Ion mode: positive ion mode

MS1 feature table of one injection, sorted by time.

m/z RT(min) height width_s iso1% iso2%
280.098 8.23 3.9e3 7 - -
354.285 8.24 6.9e3 61 - -
414.277 8.24 4.4e3 3 - -
506.223 8.24 6.0e3 3 27 20
280.095 8.25 3.8e3 5 - -
236.070 8.26 4.5e3 3 - -
727.579 8.26 4.2e3 5 - -
873.541 8.26 3.6e3 13 - -
229.142 8.26 7.1e3 5 - -
692.520 8.26 2.5e3 6 - -
339.340 8.26 2.5e3 3 - -
548.378 8.27 5.8e3 3 36 -
414.284 8.27 4.2e3 10 - -
494.563 8.28 8.3e3 3 32 -
548.371 8.28 5.7e3 4 37 -
217.107 8.28 5.8e3 2 - -
431.312 8.29 2.5e3 3 - -
319.299 8.30 4.1e3 3 24 -
425.213 8.30 3.7e3 36 - -
236.073 8.30 4.8e3 13 - -
463.379 8.30 2.6e3 3 - -
568.428 8.31 2.8e3 3 38 -
724.519 8.31 6.0e3 8 - -
218.151 8.31 2.6e3 4 - -
406.264 8.33 5.3e3 21 - -
610.576 8.33 3.6e3 3 42 -
230.141 8.33 3.0e3 18 - -
814.568 8.36 4.5e3 43 - -
229.139 8.37 7.4e3 3 - -
312.090 8.37 3.9e3 4 21 -
793.586 8.37 3.8e3 12 - -
149.081 8.38 5.2e3 133 - -
633.149 8.39 3.9e3 3 44 39
247.167 8.40 4.5e3 69 - -
284.295 8.40 3.3e3 2 - -
229.142 8.41 7.4e3 3 - -
166.106 8.41 5.5e3 20 - -
261.130 8.43 6.2e3 91 - -
419.350 8.43 5.5e3 3 35 -
820.612 8.43 4.5e3 3 - -
